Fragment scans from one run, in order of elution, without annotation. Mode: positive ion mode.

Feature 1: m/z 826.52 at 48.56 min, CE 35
467.41 999
628.74 272
611.40 166
313.26 156
615.37 119
372.97 110
593.22 106
808.52 91
790.34 86
663.45 84
484.39 82
485.04 78
773.21 77
790.95 55
664.59 48
339.17 42
674.16 37
614.61 37
373.58 35
767.56 34
494.00 28
508.35 27
582.51 25
807.45 23
547.38 22
282.01 22
756.48 21
765.41 20

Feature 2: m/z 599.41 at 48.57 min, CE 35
581.41 999
507.43 248
221.13 204
563.54 187
580.79 131
391.36 109
419.31 82
525.28 76
291.26 75
431.35 70
365.39 70
233.25 63
299.14 60
361.24 55
489.41 54
441.40 52
543.26 52
562.90 51
377.38 51
223.26 48
209.17 47
541.40 45
313.20 43
311.26 42
301.23 42
235.21 40
277.23 40
523.35 37

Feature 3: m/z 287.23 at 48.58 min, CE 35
200.19 999
132.14 868
269.22 742
182.16 741
85.99 730
241.34 529
228.06 353
130.07 329
126.21 155
144.08 103
245.21 97
199.54 96
213.24 89
146.16 81
229.37 76
231.24 75
259.29 74
185.23 70
242.24 56
188.62 54
112.07 53
270.10 52
258.46 43
175.04 42
161.23 41
171.03 41
125.02 40
211.12 36

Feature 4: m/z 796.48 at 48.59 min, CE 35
778.34 999
655.31 804
779.25 468
637.36 431
777.74 361
656.29 307
638.46 189
351.22 100
760.90 98
677.38 85
277.15 58
599.41 56
633.52 39
695.08 37
776.47 33
352.31 32
759.37 31
581.42 30
361.33 30
635.61 28
615.53 27
614.87 22
533.08 21

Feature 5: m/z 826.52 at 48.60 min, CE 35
467.39 999
615.30 158
313.26 119
373.27 106
611.47 96
807.92 84
629.26 83
773.15 83
628.41 76
485.13 75
593.00 73
508.58 56
791.06 56
499.37 44
515.54 40
484.41 33
664.54 32
685.60 29
790.34 28
684.59 26
773.84 26
780.68 26
808.67 23
710.45 23
547.93 22
663.68 22
559.15 22
355.29 20

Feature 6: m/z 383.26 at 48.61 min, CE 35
221.18 999
365.20 885
287.16 269
203.11 235
209.10 218
175.19 203
309.23 198
347.36 195
299.32 172
281.28 157
231.20 130
327.21 129
243.18 122
291.32 121
173.04 113
237.21 101
213.20 98
263.19 90
157.18 90
165.17 86
207.18 86
249.32 84
201.27 77
185.14 77
265.30 77
189.20 73
145.07 70
225.29 68

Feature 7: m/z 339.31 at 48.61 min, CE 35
280.22 999
210.19 412
252.30 111
321.29 21

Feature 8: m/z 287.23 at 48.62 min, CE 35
200.11 999
132.12 805
86.08 536
182.12 477
241.20 459
269.20 401
130.11 362
228.28 221
227.52 117
144.16 112
126.06 104
287.10 70
112.09 66
184.98 64
231.24 64
213.16 56
189.15 48
259.21 48
209.58 42
229.24 42
203.16 42
245.09 41
97.02 40
149.12 35
174.96 35
217.20 29
258.22 29
159.12 28

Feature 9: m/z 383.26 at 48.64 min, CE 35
365.28 999
221.12 860
209.20 216
287.22 193
299.23 184
175.15 166
203.15 160
281.19 152
347.21 142
309.29 116
231.14 112
213.23 111
265.26 108
291.28 101
237.23 99
243.25 97
157.04 92
366.30 91
327.27 89
207.27 89
303.30 85
263.16 84
201.21 80
145.10 77
364.18 75
215.20 73
239.37 72
161.14 69

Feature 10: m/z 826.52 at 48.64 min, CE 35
467.43 999
373.41 203
313.35 197
484.19 133
808.42 130
628.80 129
611.40 125
789.87 104
615.14 61
664.22 59
790.86 57
485.05 53
664.82 44
826.61 42
767.70 40
339.35 40
460.97 36
629.67 27
265.87 25
773.48 24
483.26 23
777.16 22
685.26 22

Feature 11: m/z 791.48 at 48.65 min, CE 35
773.36 999
649.75 328
629.46 321
650.42 193
774.35 145
504.09 140
626.35 134
781.98 128
581.05 123
719.10 122
755.45 122
562.35 121
619.28 113
282.17 105
528.50 90
731.32 88
502.80 83
439.16 81
635.47 77
632.63 76
699.85 75
549.30 72
360.23 71
249.19 66
579.48 65
588.77 63
702.48 60
617.60 57

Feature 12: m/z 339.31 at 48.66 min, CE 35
280.26 999
210.19 423
252.28 117
321.19 27
283.19 20

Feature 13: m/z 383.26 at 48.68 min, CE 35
365.20 999
221.13 951
209.11 280
299.27 203
287.18 197
347.30 188
203.14 150
175.14 137
237.10 128
309.29 128
231.14 125
281.25 125
366.27 119
207.13 96
327.19 96
303.24 95
263.20 88
185.13 88
265.20 87
213.19 84
191.19 83
201.28 81
165.14 79
157.14 78
159.20 73
243.20 69
173.09 67
161.09 65

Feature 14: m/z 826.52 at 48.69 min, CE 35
467.43 999
313.34 299
484.95 220
611.39 209
373.32 190
628.58 167
808.62 107
615.38 82
339.43 66
791.03 63
826.50 60
807.43 53
481.19 44
790.05 42
482.94 37
573.11 34
593.22 32
629.24 31
543.16 25
597.45 25
572.34 24
664.37 24
777.44 23
365.22 23
773.56 22
483.85 22
750.38 22
599.63 22

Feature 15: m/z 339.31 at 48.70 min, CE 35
280.27 999
210.19 420
252.30 119
321.27 25
283.21 22

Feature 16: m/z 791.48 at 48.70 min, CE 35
773.42 999
650.45 850
629.54 340
437.55 218
281.25 193
755.39 185
355.07 177
285.80 171
519.23 160
695.64 149
566.42 145
610.69 143
632.45 143
697.29 125
367.50 121
611.39 116
432.31 113
756.51 110
422.32 107
635.36 105
710.90 99
573.16 98
689.40 95
341.10 95
220.89 93
371.90 92
791.17 89
645.51 87

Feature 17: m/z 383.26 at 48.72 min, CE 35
221.16 999
365.19 932
209.20 226
287.25 216
203.20 186
299.14 183
175.09 173
347.26 163
281.19 154
309.30 132
185.16 115
265.22 113
366.32 110
243.09 109
237.27 109
207.14 102
173.16 101
327.14 101
303.23 100
231.27 98
263.28 95
227.17 90
157.12 89
291.26 88
213.27 80
191.02 70
201.23 67
235.21 63

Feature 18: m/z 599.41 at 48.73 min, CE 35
581.41 999
563.29 189
507.31 156
221.24 140
391.32 131
525.34 66
233.18 66
483.36 60
299.21 57
419.33 57
365.38 49
431.20 49
543.43 48
291.34 44
347.20 43
409.34 43
361.35 41
373.20 40
377.33 39
379.23 39
313.25 38
401.44 33
251.18 32
209.21 32
287.29 32
293.31 31
489.47 30
223.19 30

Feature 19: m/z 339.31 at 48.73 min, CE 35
280.24 999
210.17 378
252.31 114
283.24 27
321.17 24

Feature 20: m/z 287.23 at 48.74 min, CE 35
200.10 999
132.12 951
182.16 806
241.25 659
86.10 647
269.12 409
130.13 394
228.23 354
112.13 116
287.18 85
245.05 83
126.19 81
259.30 80
144.08 78
146.23 68
229.23 67
231.14 65
209.96 59
242.33 50
189.07 48
175.16 45
88.08 40
213.17 39
97.08 34
149.29 30
153.01 29
158.93 29
186.23 28

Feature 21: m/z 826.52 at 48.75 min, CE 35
467.44 999
790.47 185
313.35 172
611.33 160
628.38 121
773.14 83
339.22 68
373.24 64
629.22 60
776.17 58
484.75 57
664.47 56
808.53 47
754.95 47
733.20 47
483.58 46
724.95 45
791.29 42
593.40 37
662.17 37
535.43 35
779.98 33
744.06 33
764.79 33
620.67 32
340.29 32
567.22 31
681.57 31

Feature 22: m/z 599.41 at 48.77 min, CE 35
581.33 999
507.39 195
563.41 182
221.12 155
391.30 109
233.28 64
525.33 57
419.34 54
543.39 48
299.12 48
365.32 44
431.34 44
483.51 41
562.69 39
209.21 39
247.24 37
373.36 36
499.37 34
541.51 34
375.29 32
317.11 32
311.14 30
443.47 30
263.13 29
313.36 29
203.15 28
361.32 28
441.30 28

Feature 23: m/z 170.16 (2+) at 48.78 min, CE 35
252.20 999
238.23 396
59.01 338
280.27 295
58.03 245
60.08 142
253.29 105
140.71 96
266.29 87
281.18 70
239.19 46
210.20 43
282.25 37
268.29 26
114.18 22
112.65 22
182.07 22
225.23 20

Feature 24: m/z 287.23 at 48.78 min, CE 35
200.10 999
132.13 823
241.27 588
182.09 508
85.98 505
269.30 313
228.17 246
130.10 241
126.20 107
112.07 72
144.14 65
146.18 61
231.20 58
227.35 55
259.22 55
272.23 54
97.11 47
210.15 47
287.10 43
189.20 41
168.36 36
245.27 34
149.14 33
201.19 33
161.11 33
256.06 29
184.93 29
159.29 28

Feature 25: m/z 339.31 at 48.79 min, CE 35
280.25 999
210.21 415
252.31 110
321.21 26

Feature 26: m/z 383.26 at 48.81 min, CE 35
221.12 999
365.27 796
209.17 236
287.32 207
299.23 204
203.25 190
175.12 176
347.27 156
364.61 140
309.18 135
237.16 122
281.14 117
231.11 114
243.16 111
327.09 104
265.16 102
366.31 96
207.17 96
185.17 89
291.17 88
227.28 87
201.12 82
263.34 82
303.23 79
145.04 77
173.19 74
164.98 70
191.21 68

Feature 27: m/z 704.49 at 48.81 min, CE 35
686.46 999
668.47 746
685.57 391
446.96 387
281.32 257
431.04 253
687.50 227
372.90 218
429.07 208
353.03 193
612.16 185
445.88 181
442.43 160
430.02 149
542.24 148
519.38 145
354.65 145
475.53 139
651.67 130
672.26 129
424.22 122
660.13 122
225.10 121
223.12 115
371.91 111
694.89 110
302.66 108
527.36 105

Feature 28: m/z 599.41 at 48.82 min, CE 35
581.36 999
563.30 285
507.46 166
391.33 147
221.22 126
233.29 71
419.46 64
209.24 57
365.34 53
525.53 52
379.29 50
431.37 50
543.33 48
361.26 43
301.24 41
545.31 40
277.23 38
299.08 38
373.27 38
223.20 36
377.25 36
483.42 36
273.13 36
347.35 35
441.32 33
375.21 33
235.25 33
341.12 33

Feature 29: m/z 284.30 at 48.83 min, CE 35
102.11 999
88.01 743
116.15 490
214.16 325
200.30 276
186.20 270
130.10 249
266.22 246
187.29 235
228.38 229
144.14 202
172.12 193
284.34 170
242.28 164
158.13 131
121.10 100
196.24 98
95.04 89
135.12 84
100.17 80
107.09 78
149.27 78
97.14 72
111.18 54
109.07 52
85.09 42
93.11 42
248.33 41

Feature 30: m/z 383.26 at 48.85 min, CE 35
221.17 999
365.30 733
364.68 290
209.17 247
299.27 229
347.19 219
203.17 193
287.23 193
175.22 156
309.27 124
366.32 123
231.05 121
281.18 117
157.12 115
243.19 113
265.23 107
303.24 107
237.17 106
263.17 105
327.19 103
207.16 100
185.23 97
201.12 94
213.14 84
147.01 84
165.13 79
291.25 76
173.20 75

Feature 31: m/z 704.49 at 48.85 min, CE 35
686.31 999
668.48 959
685.43 571
431.16 415
446.93 352
428.91 349
373.06 287
502.45 267
444.80 245
442.31 235
355.02 181
372.45 178
645.53 176
519.81 145
646.48 143
669.63 139
521.00 133
644.51 131
507.24 126
446.02 125
450.45 115
357.24 114
371.12 114
424.39 113
559.40 111
687.32 106
622.70 104
643.60 102

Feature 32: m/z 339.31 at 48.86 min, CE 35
280.24 999
210.20 394
252.28 116
321.25 24

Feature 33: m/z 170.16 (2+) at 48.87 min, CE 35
252.23 999
238.24 414
59.00 359
280.31 342
58.01 245
60.06 167
253.30 137
140.71 124
266.27 75
239.30 74
281.24 67
182.12 51
210.15 48
282.35 39
112.65 30
225.25 21

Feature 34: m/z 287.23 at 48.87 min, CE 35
200.09 999
132.11 702
182.10 457
86.00 449
241.24 373
269.19 327
130.02 306
228.24 223
227.33 116
144.05 101
126.16 87
287.06 63
112.13 57
229.39 54
168.29 54
210.07 50
146.07 47
213.16 47
159.08 45
202.91 40
173.26 40
175.03 39
244.21 37
245.14 37
242.37 35
189.16 33
273.59 29
231.24 29

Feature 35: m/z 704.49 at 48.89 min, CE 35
668.31 999
686.43 954
685.41 813
430.99 562
447.07 528
442.26 401
669.16 390
502.44 367
371.15 352
428.90 331
430.12 296
475.57 227
446.26 226
424.23 205
660.55 199
372.94 177
655.15 176
281.03 170
646.43 152
444.80 151
630.63 125
645.09 125
667.50 120
619.28 120
604.96 120
356.13 117
269.13 116
449.34 112

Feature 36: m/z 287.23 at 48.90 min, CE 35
200.18 999
132.09 807
182.26 619
86.10 599
241.28 540
269.17 427
130.08 363
228.23 236
126.14 103
144.10 91
112.04 78
161.16 73
287.10 69
227.32 60
213.16 57
96.96 52
146.03 51
167.95 50
259.46 49
230.82 46
189.24 46
210.00 46
188.29 44
187.15 39
121.06 39
229.13 35
186.20 34
243.22 34

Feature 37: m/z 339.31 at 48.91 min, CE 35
280.27 999
210.21 406
252.26 105
321.27 26
224.25 20

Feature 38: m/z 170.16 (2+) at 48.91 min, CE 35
252.18 999
238.21 375
58.99 346
280.28 306
58.02 234
60.01 159
253.32 127
140.67 104
266.32 82
281.25 55
239.17 46
282.37 44
210.22 43
182.19 39
112.56 22
92.07 20

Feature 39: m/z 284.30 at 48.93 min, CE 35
102.04 999
265.15 817
88.10 795
116.12 446
187.24 378
214.33 364
267.18 353
172.30 310
186.22 308
266.21 287
200.26 262
284.31 255
130.24 233
158.13 233
144.23 223
247.19 222
255.18 200
135.13 145
95.11 132
225.13 129
228.37 129
196.18 121
227.23 116
229.23 116
97.16 110
109.20 99
241.15 94
111.16 93

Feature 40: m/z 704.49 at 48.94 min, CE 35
668.59 999
686.48 993
685.54 848
447.03 791
430.95 491
429.07 340
445.85 277
370.88 266
502.48 261
645.01 241
425.31 223
373.03 221
507.28 214
475.41 198
442.25 185
667.57 184
424.35 181
222.99 166
657.97 156
615.64 156
371.97 147
640.26 133
652.55 133
687.34 130
444.76 115
355.51 115
519.43 113
341.02 112

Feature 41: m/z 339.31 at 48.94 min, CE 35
280.27 999
210.19 388
252.32 97
321.22 22

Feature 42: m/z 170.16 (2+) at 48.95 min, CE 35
252.24 999
59.00 409
238.25 400
280.29 315
58.00 222
60.04 194
253.29 171
140.66 111
266.25 89
281.19 80
239.28 60
282.25 50
210.25 47
182.20 35
112.74 29
92.11 26

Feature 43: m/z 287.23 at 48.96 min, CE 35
200.04 999
132.13 818
86.04 587
241.24 530
182.30 469
269.22 385
130.08 344
228.20 267
126.06 124
112.02 91
287.24 88
144.16 69
227.19 68
259.27 61
181.65 58
87.96 52
210.06 51
189.25 46
188.31 45
146.20 41
213.21 41
245.12 40
272.35 39
270.09 35
185.13 35
191.17 34
97.16 33
230.95 33

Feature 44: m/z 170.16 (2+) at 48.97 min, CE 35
252.21 999
238.22 415
59.03 413
58.04 315
280.24 308
60.04 223
253.22 188
89.03 179
140.77 143
109.07 116
281.24 89
266.23 81
239.33 66
72.01 43
182.10 43
210.22 42
123.12 38
151.02 36
282.22 33
111.17 32
152.36 30
112.73 29
143.18 28
153.07 27
114.20 25
127.09 23

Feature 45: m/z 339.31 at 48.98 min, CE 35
280.21 999
210.20 370
252.26 115
321.18 25

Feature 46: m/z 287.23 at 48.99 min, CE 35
200.09 999
132.12 759
86.04 520
182.12 511
241.24 491
269.18 376
130.13 241
228.22 139
126.08 122
227.37 87
144.11 74
259.35 72
112.04 60
251.18 48
189.25 46
146.20 39
177.16 39
210.08 39
97.02 39
243.24 38
165.11 37
242.27 36
229.14 36
196.24 34
175.24 32
188.37 31
85.15 29
187.11 29

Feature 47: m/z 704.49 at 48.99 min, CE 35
668.46 999
686.45 538
685.56 447
431.11 410
651.74 394
447.09 390
446.34 331
371.96 245
429.07 225
442.45 221
425.35 208
520.54 202
502.10 189
430.14 182
654.40 174
519.51 169
493.29 161
542.50 156
575.60 135
669.40 105
507.26 102
498.35 101
643.69 101
207.16 97
357.07 96
687.73 94
371.03 89
372.91 86

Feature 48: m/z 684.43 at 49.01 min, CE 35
666.34 999
543.29 173
667.39 169
544.37 33

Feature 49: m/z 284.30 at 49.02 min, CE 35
102.13 999
88.02 783
116.17 468
214.20 342
186.25 334
130.20 262
158.24 239
228.36 234
200.25 233
172.19 213
144.18 188
187.22 181
284.39 148
242.31 144
266.36 111
256.22 109
135.10 101
97.13 88
107.16 76
95.01 70
100.12 67
149.20 64
110.95 64
196.04 64
121.12 63
125.07 60
109.22 54
265.65 52

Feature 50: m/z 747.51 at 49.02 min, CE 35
585.48 999
729.48 50
583.44 34
711.53 32
567.43 29

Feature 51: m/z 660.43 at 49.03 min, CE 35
463.26 999
481.45 364
337.25 260
201.11 218
480.85 170
607.53 117
624.87 74
641.62 73
445.41 73
642.48 65
625.50 47
606.90 39
367.12 20

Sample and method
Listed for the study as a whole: Physcomitrium patens, blank sample
Mass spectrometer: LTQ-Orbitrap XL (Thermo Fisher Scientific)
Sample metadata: organism: Physcomitrium patens; treatment: control; tissue: gametophore; strain: Gransden
Dataset: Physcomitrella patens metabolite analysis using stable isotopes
